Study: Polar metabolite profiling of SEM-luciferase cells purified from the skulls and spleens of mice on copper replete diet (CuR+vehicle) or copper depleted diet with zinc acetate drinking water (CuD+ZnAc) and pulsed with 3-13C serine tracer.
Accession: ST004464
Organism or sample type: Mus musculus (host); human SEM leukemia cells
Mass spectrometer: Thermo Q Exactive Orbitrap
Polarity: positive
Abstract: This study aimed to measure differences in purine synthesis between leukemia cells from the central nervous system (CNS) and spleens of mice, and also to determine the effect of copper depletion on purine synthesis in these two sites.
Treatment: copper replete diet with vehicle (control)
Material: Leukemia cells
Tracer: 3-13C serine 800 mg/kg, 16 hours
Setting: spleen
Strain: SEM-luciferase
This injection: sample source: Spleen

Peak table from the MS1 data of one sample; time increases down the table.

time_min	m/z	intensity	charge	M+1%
1.84	89.728	5.5e5	-	-
1.84	684.169	5.5e5	-	-
1.84	528.376	5.4e5	-	-
1.84	556.408	5.3e5	-	-
1.84	78.174	5.3e5	-	-
1.84	870.966	5.1e5	-	-
1.84	570.423	4.9e5	-	-
1.84	299.150	4.4e5	-	-
1.84	78.173	4.2e5	-	-
1.84	92.284	4.1e5	-	-
1.84	92.732	4.1e5	-	-
1.84	708.452	4.0e5	-	-
1.84	728.525	3.8e5	-	-
1.84	82.731	2.8e5	-	-
1.84	84.059	2.8e5	-	-
1.86	774.567	1.3e6	1	59
1.86	477.350	1.1e6	-	-
1.86	396.310	1.1e6	-	-
1.86	840.592	1.0e6	1	53
1.86	366.281	5.8e5	-	-
1.86	910.528	5.8e5	-	-
1.86	644.459	4.7e5	-	-
1.86	562.117	4.7e5	-	-
1.86	743.544	4.4e5	-	-
1.86	719.432	4.0e5	-	-
1.86	84.061	3.8e5	-	-
1.86	530.301	3.7e5	-	-
1.86	87.623	3.3e5	-	-
1.86	82.955	3.0e5	-	-
1.86	752.485	2.6e5	-	-
1.88	716.489	6.3e5	-	-
1.88	340.232	5.3e5	-	-
1.88	845.626	3.7e5	-	-
1.90	773.556	1.2e6	-	-
1.90	748.581	9.9e5	-	-
1.90	717.405	8.9e5	-	-
1.90	862.600	8.9e5	-	-
1.90	440.332	8.6e5	-	-
1.90	765.493	7.8e5	-	-
1.90	420.247	7.1e5	-	-
1.90	782.945	6.1e5	-	-
1.90	526.397	5.9e5	-	-
1.90	707.508	5.6e5	-	-
1.90	380.172	5.4e5	-	-
1.90	81.394	4.6e5	-	-
1.90	689.526	4.2e5	-	-
1.90	714.470	4.1e5	-	-
1.90	800.583	3.9e5	-	-
1.90	795.539	3.7e5	-	-
1.92	701.525	1.4e6	1	51
1.92	498.279	1.4e6	-	-
1.92	336.296	1.3e6	-	-
1.92	426.247	8.2e5	-	-
1.92	791.508	6.1e5	-	-
1.92	369.219	5.7e5	-	-
1.92	505.381	5.6e5	-	-
1.92	739.417	5.5e5	-	-
1.92	335.265	5.4e5	-	-
1.92	453.342	4.9e5	-	-
1.92	774.601	4.9e5	-	-
1.92	572.402	4.2e5	-	-
1.94	813.649	7.4e5	-	-
1.94	811.636	6.2e5	-	-
1.94	675.510	4.5e5	-	-
1.94	600.433	4.4e5	-	-
1.96	470.267	1.6e6	1	27
1.96	291.243	1.3e6	-	-
1.96	308.268	1.1e6	-	-
1.96	792.521	9.4e5	-	-
1.96	467.272	9.1e5	-	-
1.96	470.039	7.8e5	-	-
1.96	448.316	7.5e5	-	-
1.96	460.243	6.5e5	-	-
1.96	386.213	6.3e5	-	-
1.96	415.189	5.7e5	-	-
1.96	350.310	5.2e5	-	-
1.96	575.171	4.9e5	-	-
1.96	502.262	4.5e5	-	-
1.98	824.453	1.5e6	1	48
1.98	482.294	1.3e6	1	36
1.98	487.269	1.1e6	2	69
1.98	527.627	1.0e6	-	-
1.98	782.440	1.0e6	-	-
1.98	360.164	9.3e5	-	-
1.98	785.462	9.0e5	-	-
1.98	546.319	8.7e5	-	-
1.98	868.482	8.7e5	-	-
1.98	425.323	8.4e5	-	-
1.98	519.287	7.8e5	-	-
1.98	463.338	7.7e5	-	-
1.98	483.604	7.7e5	-	-
1.98	509.278	7.3e5	-	-
1.98	482.375	6.9e5	-	-
1.98	742.436	6.3e5	-	-
1.98	384.752	6.0e5	-	-
1.98	489.284	5.9e5	-	-
1.98	695.892	5.2e5	-	-
1.98	556.978	4.6e5	-	-
1.98	236.196	4.1e5	-	-
1.98	350.289	3.8e5	-	-
2.00	465.256	1.7e6	2	49
2.00	399.726	1.6e6	-	-
2.00	738.916	1.5e6	-	-
2.00	607.338	1.4e6	-	-
2.00	377.715	1.3e6	-	-
2.00	352.289	1.2e6	-	-
2.00	805.524	1.2e6	-	-
2.00	828.485	1.1e6	-	-
2.00	349.208	9.8e5	-	-
2.00	380.317	8.3e5	-	-
2.00	720.404	8.2e5	-	-
2.00	510.358	7.6e5	-	-
2.00	512.951	6.7e5	3	121
2.00	242.170	4.1e5	-	-
2.00	258.199	3.8e5	-	-
2.02	264.071	1.6e6	-	-
2.02	370.716	1.2e6	-	-
2.02	368.701	1.2e6	-	-
2.02	390.713	8.2e5	-	-
2.02	321.228	7.3e5	-	-
2.02	332.317	6.2e5	-	-
2.02	542.302	5.7e5	-	-
2.02	510.322	5.3e5	-	-
2.02	814.656	5.0e5	-	-
2.02	332.135	4.5e5	-	-
2.02	480.278	4.4e5	-	-
2.02	598.338	4.3e5	-	-
2.02	191.106	3.8e5	-	-
2.03	163.075	8.3e5	-	-
2.03	466.300	6.7e5	-	-
2.03	435.290	6.4e5	-	-
2.03	243.177	5.2e5	-	-
2.03	72.041	4.0e5	-	-
2.05	122.071	9.9e5	-	-
2.05	636.382	9.6e5	-	-
2.05	527.961	9.0e5	-	-
2.05	429.353	8.4e5	-	-
2.05	209.152	7.7e5	-	-
2.05	266.068	7.4e5	-	-
2.05	424.142	6.6e5	-	-
2.05	680.409	5.7e5	-	-
2.05	565.249	5.4e5	-	-
2.05	326.994	5.2e5	-	-
2.05	72.489	5.1e5	-	-
2.05	622.330	4.4e5	-	-
2.05	472.311	4.4e5	-	-
2.07	348.706	1.6e6	-	-
2.07	548.329	1.6e6	1	31
2.07	335.208	1.5e6	2	30
2.07	428.348	1.5e6	-	-
2.07	592.355	1.4e6	-	-
2.07	760.431	1.2e6	2	83
2.07	482.331	1.2e6	-	-
2.07	459.254	1.0e6	-	-
2.07	326.695	9.4e5	-	-
2.07	698.409	7.5e5	-	-
2.07	266.165	7.5e5	-	-
2.07	386.307	7.4e5	-	-
2.07	578.304	7.3e5	-	-
2.07	346.690	7.0e5	-	-
2.07	396.289	5.8e5	-	-
2.07	609.275	5.7e5	-	-
2.07	118.065	5.3e5	-	-
2.07	508.343	4.2e5	-	-
2.07	724.436	3.8e5	-	-
2.09	302.232	1.5e6	-	-
2.09	676.378	1.2e6	1	50
2.09	534.278	7.0e5	-	-
2.09	247.221	6.9e5	-	-
2.09	295.200	4.7e5	-	-
2.09	494.294	4.5e5	-	-
2.09	629.853	4.2e5	-	-
2.09	180.174	4.1e5	-	-
2.11	401.741	1.5e6	-	-
2.11	452.251	1.1e6	2	51
2.11	309.215	1.0e6	-	-
2.11	230.170	9.8e5	-	-
2.11	268.256	6.3e5	-	-
2.11	198.184	6.3e5	-	-
2.11	414.299	5.5e5	-	-
2.11	192.137	5.5e5	-	-
2.11	442.326	5.4e5	-	-
2.11	304.288	5.1e5	-	-
2.11	312.103	4.6e5	-	-
2.11	275.223	4.4e5	-	-
2.11	481.232	4.3e5	-	-
2.13	416.314	9.4e5	-	-
2.13	490.256	8.3e5	-	-
2.13	374.298	6.5e5	-	-
2.13	521.223	6.3e5	-	-
2.13	163.132	6.3e5	-	-
2.13	245.180	4.3e5	-	-
2.15	455.222	9.0e5	-	-
2.15	499.245	7.2e5	-	-
2.15	237.165	5.5e5	-	-
2.15	276.186	4.9e5	-	-
2.15	208.168	4.4e5	-	-
2.15	399.372	4.3e5	-	-
2.17	416.263	1.6e6	-	-
2.17	216.193	5.9e5	-	-
